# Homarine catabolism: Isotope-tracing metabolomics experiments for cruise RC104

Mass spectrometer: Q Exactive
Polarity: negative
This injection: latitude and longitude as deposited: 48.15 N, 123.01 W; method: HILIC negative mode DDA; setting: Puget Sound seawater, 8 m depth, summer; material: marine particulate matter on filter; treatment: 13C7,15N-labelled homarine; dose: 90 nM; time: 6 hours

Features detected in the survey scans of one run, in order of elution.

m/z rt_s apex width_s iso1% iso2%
222.9294 823 2.4e4 26 - -
161.0458 823 1.6e4 14 - -
216.0883 823 1.6e4 33 - -
61.0167 824 4.1e4 6 - -
298.9031 824 1.7e4 30 - -
61.9920 824 1.2e4 7 - -
212.0177 825 3.7e4 53 - -
241.9228 825 2.0e4 80 - -
143.1066 827 4.1e4 188 - -
61.9980 827 2.8e4 46 - -
253.9241 827 1.9e4 30 - -
212.0255 827 1.5e4 72 - -
358.8789 827 1.3e4 14 - -
184.0066 827 1.3e4 77 - -
211.0665 827 1.3e4 16 - -
221.1540 827 1.3e4 25 - -
157.9968 827 1.3e4 7 - -
61.0361 828 3.1e4 19 - -
290.9552 828 1.5e4 67 - -
289.9586 828 1.3e4 41 - -
61.1150 829 9.1e4 11 - -
212.0545 830 8.6e4 17 - -
180.9572 830 4.5e4 119 - -
207.9524 830 3.0e4 109 - -
264.4120 830 1.9e4 70 - -
160.9532 830 1.4e4 22 - -
319.8849 830 1.3e4 13 - -
302.9211 830 1.3e4 37 - -
230.9668 831 3.1e4 63 - -
256.4229 831 2.1e4 33 - -
232.9643 831 1.7e4 15 - -
233.9340 831 1.6e4 32 - -
224.9346 831 1.5e4 28 - -
211.2792 833 4.0e4 11 - -
174.9402 833 3.0e4 61 - -
98.9477 833 2.7e4 52 - -
271.9004 833 1.5e4 16 - -
194.9692 833 1.5e4 46 - -
231.9675 833 1.4e4 47 - -
245.9134 834 2.0e4 49 - -
142.9797 834 1.7e4 40 - -
114.9850 834 1.4e4 113 - -
206.1623 836 1.5e4 34 - -
222.9142 836 1.3e4 7 - -
192.9717 837 7.9e4 175 - -
141.0003 837 7.5e4 71 - -
250.9627 837 1.5e4 22 - -
108.0190 838 3.7e4 8 - -
150.9583 838 3.3e4 37 - -
190.0725 838 1.7e4 34 - -
123.0187 838 1.4e4 13 - -
212.3615 838 1.3e4 14 - -
61.0026 838 1.3e4 11 - -
65.0132 839 7.1e4 5 - -
131.0351 839 4.7e4 13 - -
97.0394 839 4.0e4 56 - -
66.0084 839 3.4e4 9 - -
96.0078 839 2.5e4 31 - -
105.9346 839 1.7e4 30 - -
157.9968 839 1.3e4 27 - -
222.9293 841 2.5e4 28 - -
134.9850 842 1.8e4 42 - -
275.9450 842 1.3e4 18 - -
211.2792 843 4.5e4 13 - -
214.9330 843 2.8e4 94 - -
257.9471 843 2.2e4 114 - -
80.0104 846 2.9e4 34 - -
249.9658 846 1.6e4 57 - -
150.0298 846 1.5e4 21 - -
61.1150 848 7.8e4 12 - -
92.0492 848 3.7e4 176 - -
208.9491 848 3.1e4 18 - -
230.9541 848 1.5e4 113 - -
289.4093 848 1.5e4 13 - -
158.9553 848 1.4e4 34 - -
221.1539 848 1.3e4 31 - -
61.0007 849 1.1e5 9 - -
212.0940 849 8.4e4 41 - -
115.0752 849 8.0e4 195 - -
136.8619 849 1.6e4 18 - -
316.8932 849 1.6e4 13 - -
264.9104 849 1.5e4 34 - -
121.0282 850 2.1e4 10 - -
254.4243 850 1.7e4 9 - -
119.0602 850 1.5e4 21 - -
112.0391 850 1.2e4 22 - -
95.0601 850 1.2e4 16 - -
131.0351 851 7.6e4 7 - -
134.0348 851 7.6e4 16 - -
163.0616 851 7.2e4 7 - -
61.0167 851 7.2e4 12 - -
123.0551 851 6.9e4 35 - -
130.0399 851 6.7e4 7 - -
95.0237 851 6.3e4 25 - -
121.0507 851 5.8e4 26 - -
272.9240 851 4.1e4 80 - -
149.0458 851 3.9e4 13 - -
93.0081 851 3.1e4 9 - -
146.0712 851 3.0e4 28 - -
187.0617 851 3.0e4 18 - -
96.0554 851 2.8e4 17 - -
189.0773 851 2.8e4 23 - -
177.0772 851 2.7e4 9 - -
160.0506 851 2.3e4 31 - -
173.0824 851 1.9e4 17 - -
161.0458 851 1.9e4 8 - -
146.0349 851 1.7e4 22 - -
215.0820 851 1.7e4 58 - -
94.9125 851 1.6e4 51 - -
133.0589 851 1.5e4 25 - -
117.0194 851 1.4e4 30 - -
120.0190 851 1.4e4 21 - -
147.0294 851 1.4e4 6 - -
239.9490 851 1.3e4 17 - -
211.0665 851 1.2e4 12 - -
121.0394 853 3.5e4 11 - -
186.0777 853 3.3e4 7 - -
114.0184 853 2.7e4 18 - -
172.0619 853 2.5e4 9 - -
173.0459 853 2.0e4 27 - -
152.0455 853 1.9e4 23 - -
119.0238 853 1.7e4 16 - -
254.9125 853 1.7e4 33 - -
104.0241 853 1.5e4 19 - -
135.0664 853 1.4e4 9 - -
191.0566 853 1.3e4 8 - -
262.9013 853 1.2e4 17 - -
61.1150 854 6.5e4 6 - -
238.9482 854 3.7e4 75 - -
190.9178 854 1.9e4 66 - -
267.9022 854 1.3e4 24 - -
322.9181 857 2.1e4 82 - -
115.0388 857 2.0e4 8 - -
200.9530 857 1.6e4 107 - -
280.9053 857 1.5e4 39 - -
116.0340 857 1.5e4 34 - -
149.0081 857 1.4e4 25 - -
232.9238 857 1.2e4 13 - -
61.9913 857 1.2e4 16 - -
67.0288 858 2.0e4 8 - -
261.9130 858 1.9e4 7 - -
123.0187 858 1.7e4 18 - -
69.0081 858 1.6e4 18 - -
99.0187 859 4.7e4 61 - -
65.9972 859 3.6e4 22 - -
87.0187 859 1.6e4 46 - -
114.9004 859 1.5e4 23 - -
240.9457 859 1.5e4 24 - -
137.0457 859 1.4e4 16 - -
358.8908 859 1.4e4 9 - -
61.0168 860 6.2e4 9 - -
356.8938 860 2.0e4 22 - -
266.9198 860 1.3e4 5 - -
206.9518 862 1.0e5 123 - -
94.9917 862 1.0e5 35 - -
88.0391 862 7.0e4 34 - -
156.9421 862 6.5e4 109 - -
129.0909 862 2.0e4 52 - -
192.9755 862 1.4e4 9 - -
133.0315 863 2.7e4 16 - -
248.9729 863 1.3e4 10 - -
164.0819 864 1.4e4 19 - -
100.9843 865 1.0e5 184 - -
252.9207 865 3.8e4 4 - -
138.0661 865 3.3e4 38 - -
120.9711 865 1.7e4 9 - -
176.9317 867 6.2e4 6 - -
210.9074 867 3.9e4 5 - -
212.2366 867 2.6e4 23 - -
336.8334 868 5.8e4 5 - -
216.9805 868 2.8e4 5 - -
283.6360 869 3.6e4 182 - -
134.9148 870 6.0e4 5 - -
130.0399 872 7.7e4 5 - -
93.0332 873 9.8e4 23 - -
226.0538 874 9.1e4 10 - -
133.0508 874 8.7e4 10 - -
82.0285 875 1.1e5 6 - -
195.0695 880 9.9e4 7 - -
61.0031 881 8.5e4 14 - -
123.6651 883 1.1e5 15 - -
61.0039 891 7.5e4 12 - -
88.0391 892 8.5e4 15 - -
76.9688 893 6.4e4 18 - -
61.0256 895 7.8e4 11 - -
96.9470 895 1.1e5 9 - -
81.9519 895 1.0e5 9 - -
93.0333 897 1.1e5 12 - -
96.9480 897 1.0e5 6 - -
63.9994 898 6.7e4 13 - -
210.0589 898 4.6e4 17 - -
156.9383 899 6.1e4 21 - -
95.9511 900 3.7e4 11 - -
283.2641 901 8.0e4 82 - -
154.9052 901 7.4e4 9 - -
198.9268 901 5.2e4 8 - -
212.0182 901 3.8e4 26 - -
61.9981 903 5.2e4 8 - -
107.0431 904 9.9e4 9 - -
159.0666 904 8.6e4 14 - -
